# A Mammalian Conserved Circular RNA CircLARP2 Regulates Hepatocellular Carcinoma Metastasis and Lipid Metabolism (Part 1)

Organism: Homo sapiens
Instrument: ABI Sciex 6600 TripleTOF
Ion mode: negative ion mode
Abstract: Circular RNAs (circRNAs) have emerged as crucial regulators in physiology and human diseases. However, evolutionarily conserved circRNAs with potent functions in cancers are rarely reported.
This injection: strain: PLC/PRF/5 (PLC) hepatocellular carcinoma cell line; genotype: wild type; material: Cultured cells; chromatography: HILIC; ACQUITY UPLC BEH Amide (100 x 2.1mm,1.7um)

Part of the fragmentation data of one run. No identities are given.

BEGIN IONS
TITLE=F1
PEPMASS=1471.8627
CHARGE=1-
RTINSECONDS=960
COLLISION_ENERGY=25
1432.9130 43
904.7127 35
677.7723 38
406.2289 33
377.0779 34
281.2499 51
280.2397 39
279.2339 100
253.2180 99
152.9956 85
END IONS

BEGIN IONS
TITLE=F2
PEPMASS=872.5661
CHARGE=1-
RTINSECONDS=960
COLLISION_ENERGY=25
579.6186 51
332.3458 39
330.3695 39
301.9011 81
271.3089 46
112.9849 100
END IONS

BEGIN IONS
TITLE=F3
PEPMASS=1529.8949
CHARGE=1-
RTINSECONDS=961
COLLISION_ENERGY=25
1393.9174 45
1222.6260 26
801.4111 34
548.1092 22
518.7395 22
392.8111 22
253.3653 21
253.2175 100
178.2998 24
173.7553 20
155.9463 19
118.4663 18
107.2540 26
END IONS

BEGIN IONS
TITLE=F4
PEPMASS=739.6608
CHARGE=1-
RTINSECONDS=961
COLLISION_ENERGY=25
690.6488 98
633.9909 100
434.1982 95
96.1321 93
END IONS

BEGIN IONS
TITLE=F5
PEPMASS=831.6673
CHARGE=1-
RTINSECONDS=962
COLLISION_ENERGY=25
831.6649 97
827.5654 32
403.1899 27
397.8219 26
397.3861 28
331.0847 28
282.2532 75
281.2491 100
215.0004 55
END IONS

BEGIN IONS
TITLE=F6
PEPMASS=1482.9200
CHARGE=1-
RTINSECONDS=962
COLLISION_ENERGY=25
1482.9093 67
1419.9037 36
1042.7632 34
889.4094 42
717.3490 30
561.7261 37
436.9950 100
360.9099 31
344.9480 72
326.9335 33
288.9211 40
279.2332 34
270.9088 32
253.2177 71
102.9563 32
END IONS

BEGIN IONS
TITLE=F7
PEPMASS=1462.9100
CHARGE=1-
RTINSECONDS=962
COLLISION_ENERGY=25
1394.9186 54
1322.1072 15
1024.4667 15
879.4849 16
454.8914 17
281.2495 32
279.2342 31
254.2215 21
253.2177 100
215.9901 21
152.9956 32
78.9581 29
END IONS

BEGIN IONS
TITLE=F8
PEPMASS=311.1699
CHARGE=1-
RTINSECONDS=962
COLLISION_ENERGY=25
311.1695 65
267.0302 11
242.9429 4
241.0526 9
223.0399 12
174.9559 100
146.9607 9
END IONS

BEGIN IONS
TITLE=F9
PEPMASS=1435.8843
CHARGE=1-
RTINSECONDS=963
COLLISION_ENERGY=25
959.4747 14
576.3923 16
522.7801 12
509.0599 13
415.2301 23
389.2127 23
305.2474 17
281.2497 44
279.2351 83
253.2177 100
181.9507 13
152.9954 63
78.9581 44
END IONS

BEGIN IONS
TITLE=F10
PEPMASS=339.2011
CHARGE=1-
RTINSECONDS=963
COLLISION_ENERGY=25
339.2011 100
260.7009 4
108.6258 3
78.6894 3
END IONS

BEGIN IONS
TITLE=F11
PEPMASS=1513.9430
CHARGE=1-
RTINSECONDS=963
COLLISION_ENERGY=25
1445.9353 68
728.8307 19
719.2767 24
625.8622 23
472.4487 23
458.2744 23
415.2245 26
281.2494 39
279.2342 100
276.9985 19
253.2181 53
243.2425 23
243.2131 18
152.9958 41
126.2762 23
105.4225 20
105.2164 20
76.3672 21
END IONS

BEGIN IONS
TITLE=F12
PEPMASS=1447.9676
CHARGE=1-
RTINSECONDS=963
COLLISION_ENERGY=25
1447.9576 30
719.4667 10
697.4852 8
671.4687 14
433.2399 8
417.2418 18
415.2267 26
407.2212 8
389.2109 28
303.2340 23
281.2490 68
280.2375 13
279.2337 88
254.2220 6
253.2181 100
152.9953 91
96.9689 6
78.9581 47
END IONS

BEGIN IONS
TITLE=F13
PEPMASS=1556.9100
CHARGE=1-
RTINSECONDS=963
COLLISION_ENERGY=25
1514.4178 27
1420.9344 79
706.0131 26
483.5524 24
338.3040 27
281.2501 48
279.2335 32
253.2183 100
234.8333 23
215.9979 42
152.9957 36
131.2779 23
99.4865 20
94.6421 25
79.5195 23
END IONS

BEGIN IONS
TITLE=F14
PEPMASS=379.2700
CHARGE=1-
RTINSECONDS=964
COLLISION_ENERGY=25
311.1706 15
301.8998 12
287.7593 5
242.9440 20
174.9561 100
END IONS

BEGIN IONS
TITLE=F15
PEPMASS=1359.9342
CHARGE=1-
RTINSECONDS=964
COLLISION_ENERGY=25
935.0141 21
418.9668 21
389.2132 38
253.2195 100
227.0366 19
166.9417 21
152.9952 49
78.9580 27
END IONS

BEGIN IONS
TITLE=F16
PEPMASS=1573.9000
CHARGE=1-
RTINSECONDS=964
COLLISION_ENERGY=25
1414.9604 82
1400.7114 100
440.5139 73
184.0798 74
168.2429 83
108.0665 64
END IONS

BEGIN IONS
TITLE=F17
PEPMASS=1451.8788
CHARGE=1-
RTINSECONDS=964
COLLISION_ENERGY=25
397.7444 67
377.0133 69
357.4391 64
317.9933 79
293.8466 65
281.2474 67
253.2188 100
217.8450 72
210.1447 63
152.9962 84
126.8272 62
END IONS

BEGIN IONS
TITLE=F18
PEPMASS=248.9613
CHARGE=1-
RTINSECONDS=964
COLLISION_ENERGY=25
112.9849 100
END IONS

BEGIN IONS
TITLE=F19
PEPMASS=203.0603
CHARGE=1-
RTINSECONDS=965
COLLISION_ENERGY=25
203.0606 26
161.0130 100
160.8930 10
158.9980 5
158.8932 5
156.9994 4
118.9660 8
115.9202 7
114.9383 10
99.9255 4
END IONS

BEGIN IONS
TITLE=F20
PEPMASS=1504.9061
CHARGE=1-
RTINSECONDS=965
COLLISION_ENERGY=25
1463.9771 38
1420.9585 47
822.2734 39
499.5305 34
344.7031 36
281.2502 48
279.2343 66
259.2125 30
253.2182 100
216.8040 46
162.4780 32
122.7947 31
108.2680 30
103.5159 32
90.2567 35
END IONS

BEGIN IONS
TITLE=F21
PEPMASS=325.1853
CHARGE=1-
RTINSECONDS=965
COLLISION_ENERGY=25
325.1853 100
301.9480 4
189.0071 9
96.0071 2
76.8887 3
END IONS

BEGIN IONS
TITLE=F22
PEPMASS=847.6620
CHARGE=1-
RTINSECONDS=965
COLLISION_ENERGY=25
847.6666 100
807.2938 15
383.4573 14
146.1772 14
END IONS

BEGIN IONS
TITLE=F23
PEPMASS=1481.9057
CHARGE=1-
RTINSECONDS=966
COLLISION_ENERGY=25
1481.9032 54
1147.4932 40
889.4103 46
641.0010 46
436.9985 100
344.9479 81
253.2179 50
191.8694 34
83.9841 36
END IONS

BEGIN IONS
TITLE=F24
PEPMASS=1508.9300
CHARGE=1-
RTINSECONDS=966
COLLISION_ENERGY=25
522.6890 31
436.9959 100
344.9481 52
281.2497 32
253.2170 33
204.0738 30
168.7878 28
144.9067 27
143.9771 28
103.3153 26
99.4837 32
97.9963 28
END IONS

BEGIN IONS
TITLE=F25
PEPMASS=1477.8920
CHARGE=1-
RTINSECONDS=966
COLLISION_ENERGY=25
1419.9310 75
1301.9124 37
610.2834 34
555.5630 38
281.2489 60
279.2345 100
279.1081 37
253.2182 90
155.9234 34
152.9955 39
112.1018 43
END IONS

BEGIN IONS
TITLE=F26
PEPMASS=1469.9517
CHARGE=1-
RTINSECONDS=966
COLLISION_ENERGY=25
1469.9501 98
1214.8136 44
829.4347 45
440.5007 44
281.2496 95
279.2350 75
253.2172 68
250.8639 38
215.1503 100
152.9957 60
END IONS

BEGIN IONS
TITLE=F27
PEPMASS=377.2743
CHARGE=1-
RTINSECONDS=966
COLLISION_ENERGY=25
140.4833 100
128.5322 85
99.3227 75
86.6040 84
83.7035 75
82.0959 74
77.5983 85
END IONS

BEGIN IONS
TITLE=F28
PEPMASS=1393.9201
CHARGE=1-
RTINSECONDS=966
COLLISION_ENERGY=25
1393.9165 50
845.5157 6
829.4383 12
801.4124 17
389.2114 14
281.2490 24
279.2356 9
253.2180 100
152.9954 27
78.9582 8
END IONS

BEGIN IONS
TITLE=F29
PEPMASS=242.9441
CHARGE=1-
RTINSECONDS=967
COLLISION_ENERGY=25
174.9560 100
146.9608 27
END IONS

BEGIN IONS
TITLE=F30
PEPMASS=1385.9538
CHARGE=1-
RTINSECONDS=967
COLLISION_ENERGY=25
1385.9412 13
1172.6877 4
685.4917 6
671.4659 13
657.4515 13
643.4350 7
421.2382 5
417.2462 4
407.2231 11
403.2264 11
389.2121 30
281.2494 35
279.2348 5
267.2334 39
253.2182 100
152.9956 47
96.9690 6
78.9582 26
END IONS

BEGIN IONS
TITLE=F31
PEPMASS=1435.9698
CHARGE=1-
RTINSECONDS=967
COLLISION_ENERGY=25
1414.4003 12
777.9667 12
686.6513 14
417.2472 15
407.2190 15
389.2098 31
281.2502 52
279.2346 42
267.2347 47
253.2180 100
252.1658 11
214.9020 31
152.9952 72
150.8286 13
78.9580 25
END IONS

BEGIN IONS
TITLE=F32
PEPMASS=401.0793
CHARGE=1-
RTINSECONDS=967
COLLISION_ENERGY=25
357.0907 62
331.1106 100
313.1010 43
271.0426 14
264.7998 13
186.8991 12
112.9851 51
END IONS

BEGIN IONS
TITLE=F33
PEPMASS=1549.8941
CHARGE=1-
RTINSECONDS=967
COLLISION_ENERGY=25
1506.3501 92
1467.7677 91
1288.4402 84
419.0552 95
262.4084 85
217.6888 100
176.7691 82
111.5543 77
90.7700 71
85.6377 73
END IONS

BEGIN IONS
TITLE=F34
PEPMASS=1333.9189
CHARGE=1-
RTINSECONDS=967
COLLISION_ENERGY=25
667.8510 47
550.9849 43
533.1201 38
344.9205 42
253.2188 90
241.2193 51
227.2004 68
212.1910 46
152.9950 98
78.9582 100
END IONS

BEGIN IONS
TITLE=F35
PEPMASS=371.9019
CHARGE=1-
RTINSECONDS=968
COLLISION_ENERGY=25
359.9966 46
351.3505 43
247.9119 47
235.9268 100
END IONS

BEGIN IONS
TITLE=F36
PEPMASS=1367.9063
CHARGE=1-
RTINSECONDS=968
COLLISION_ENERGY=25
1367.8951 87
796.0221 77
581.5757 65
348.0310 62
309.8901 68
253.2189 100
216.2579 82
211.1292 59
210.0763 60
END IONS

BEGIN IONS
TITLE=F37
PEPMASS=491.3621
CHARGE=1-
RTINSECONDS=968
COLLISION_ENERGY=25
301.8994 100
262.6044 45
120.1943 41
END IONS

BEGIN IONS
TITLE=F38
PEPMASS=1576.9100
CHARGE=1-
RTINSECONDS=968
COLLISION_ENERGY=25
420.7334 100
323.7828 98
220.5168 97
182.4526 94
149.1666 89
104.3975 96
END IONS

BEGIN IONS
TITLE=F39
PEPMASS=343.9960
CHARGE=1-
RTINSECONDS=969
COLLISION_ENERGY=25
343.9979 100
309.1064 20
300.0060 69
104.9277 18
103.9199 20
END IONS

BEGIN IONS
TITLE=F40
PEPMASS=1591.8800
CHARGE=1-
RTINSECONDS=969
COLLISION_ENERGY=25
279.2344 97
102.5084 88
92.7646 100
75.6848 99
END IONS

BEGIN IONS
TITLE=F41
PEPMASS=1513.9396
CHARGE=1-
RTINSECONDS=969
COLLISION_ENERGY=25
1445.9681 69
855.4688 17
829.4458 20
827.4242 15
436.1096 9
417.2445 10
415.2270 14
389.2053 11
345.8602 10
281.2499 54
279.2343 100
253.2188 68
229.5654 9
222.9873 10
152.9957 37
82.7206 9
78.9576 12
77.7686 9
END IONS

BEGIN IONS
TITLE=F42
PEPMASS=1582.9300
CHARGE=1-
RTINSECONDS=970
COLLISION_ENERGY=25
1446.9491 100
1118.4412 79
527.5850 60
372.7943 65
281.2491 91
279.2343 93
263.1883 64
253.2193 80
202.5546 55
152.9956 64
122.9323 69
75.7448 52
END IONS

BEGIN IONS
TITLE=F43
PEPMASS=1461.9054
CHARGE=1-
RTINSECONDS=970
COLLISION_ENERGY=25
1393.9205 34
486.5882 21
415.2273 28
301.9008 54
281.2498 54
279.2334 85
267.2344 25
253.2182 100
199.8040 21
152.9959 52
78.9580 37
END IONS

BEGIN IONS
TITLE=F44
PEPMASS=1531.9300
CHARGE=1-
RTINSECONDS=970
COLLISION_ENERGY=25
1377.0660 77
331.0401 59
279.2336 95
260.3537 65
228.3135 54
215.5994 100
200.0440 51
189.3272 55
170.3250 60
135.1022 53
95.3513 62
END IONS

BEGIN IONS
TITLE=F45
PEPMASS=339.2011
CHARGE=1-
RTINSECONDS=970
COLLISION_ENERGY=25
339.2012 100
301.8996 10
158.1622 3
END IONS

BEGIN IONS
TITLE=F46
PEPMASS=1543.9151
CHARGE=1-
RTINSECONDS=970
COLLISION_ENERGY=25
1407.9087 39
1233.4810 40
419.1840 43
253.2175 100
216.1604 41
125.9685 32
96.2852 31
86.8671 29
83.4580 29
82.8469 29
END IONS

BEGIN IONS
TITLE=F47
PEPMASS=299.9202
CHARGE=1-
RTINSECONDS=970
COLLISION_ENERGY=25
273.2229 14
247.2998 13
231.9320 31
187.9415 100
183.9133 21
170.1166 16
154.1930 13
130.9114 13
112.9848 45
END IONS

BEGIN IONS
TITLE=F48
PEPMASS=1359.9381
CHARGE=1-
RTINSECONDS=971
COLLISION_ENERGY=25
1359.9315 20
671.4719 10
645.4521 9
631.4345 11
417.2444 8
407.2213 12
403.2285 8
389.2108 32
377.2107 9
301.9017 10
281.2501 31
267.2343 31
255.2341 14
253.2181 100
241.2180 26
227.2024 20
152.9956 65
78.9582 37
END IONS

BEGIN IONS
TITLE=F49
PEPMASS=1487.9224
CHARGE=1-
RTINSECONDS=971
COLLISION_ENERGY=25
1419.9298 46
1277.7837 24
415.2286 24
373.9388 19
361.8065 21
359.4287 23
351.2664 20
281.2495 57
279.2339 100
253.2179 88
215.9895 29
193.2037 26
191.8751 21
168.0515 23
152.9957 55
102.9660 21
78.9579 20
END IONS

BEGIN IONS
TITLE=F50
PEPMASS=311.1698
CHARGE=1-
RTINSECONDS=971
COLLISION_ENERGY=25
311.1694 45
267.0308 5
242.9443 3
241.0511 4
223.0399 6
174.9559 100
146.9607 9
END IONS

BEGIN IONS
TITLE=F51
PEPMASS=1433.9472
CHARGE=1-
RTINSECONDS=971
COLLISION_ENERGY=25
1433.9525 66
1021.5492 27
809.9931 29
764.0820 24
653.6609 28
463.5640 33
443.4026 24
361.9190 25
281.2499 60
279.2336 100
267.2341 73
253.2178 93
177.0552 28
163.2051 21
156.8484 25
152.9960 48
93.0342 25
END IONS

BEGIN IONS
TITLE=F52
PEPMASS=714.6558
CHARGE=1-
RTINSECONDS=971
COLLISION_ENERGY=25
393.5394 74
287.3570 82
281.2500 100
150.5353 74
105.1209 72
76.3064 75
END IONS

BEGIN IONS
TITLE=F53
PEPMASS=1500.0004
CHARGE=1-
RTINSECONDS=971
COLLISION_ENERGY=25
514.6849 31
415.2271 35
384.7214 27
373.7366 24
333.3851 25
327.2331 28
281.2507 100
279.2341 62
253.2174 31
245.7744 25
217.8382 27
167.6634 26
152.9957 84
128.8267 23
103.4700 23
78.9582 43
END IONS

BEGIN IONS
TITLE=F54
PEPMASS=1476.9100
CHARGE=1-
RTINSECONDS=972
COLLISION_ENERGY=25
1408.9253 59
1349.8749 17
722.4885 18
697.4808 17
493.2000 15
418.2429 21
417.2370 17
415.2281 25
389.2112 27
282.2514 25
281.2491 89
280.2371 18
279.2325 73
267.2343 33
254.2206 43
253.2173 93
152.9952 100
78.9582 61
END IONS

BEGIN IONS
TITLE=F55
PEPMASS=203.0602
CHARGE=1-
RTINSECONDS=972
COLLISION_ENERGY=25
203.0607 27
161.0129 100
160.8923 10
158.9974 6
156.9986 5
118.9659 7
116.9401 3
115.9197 4
114.9383 15
99.9249 4
END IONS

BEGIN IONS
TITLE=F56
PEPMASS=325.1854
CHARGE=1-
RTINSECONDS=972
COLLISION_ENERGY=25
325.1853 100
301.8985 4
189.0083 12
163.0626 2
113.9718 3
104.9534 3
102.9744 2
90.1183 2
END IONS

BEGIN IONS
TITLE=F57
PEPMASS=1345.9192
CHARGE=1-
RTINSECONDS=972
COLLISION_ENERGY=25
1018.1264 18
800.2983 19
389.2166 18
253.2183 100
152.9955 28
78.9584 26
END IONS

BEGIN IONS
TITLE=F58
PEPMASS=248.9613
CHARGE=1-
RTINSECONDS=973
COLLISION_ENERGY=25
112.9849 100
END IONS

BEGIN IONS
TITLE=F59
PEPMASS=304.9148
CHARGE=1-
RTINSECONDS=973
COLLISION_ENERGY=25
174.9559 100
146.9605 19
END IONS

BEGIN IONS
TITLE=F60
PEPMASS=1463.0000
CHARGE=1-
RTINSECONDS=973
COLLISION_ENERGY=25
510.8170 19
415.2297 21
403.2258 22
281.2499 55
279.2633 22
279.2344 100
267.2335 44
253.2185 61
215.1553 43
152.9955 79
78.9584 44
END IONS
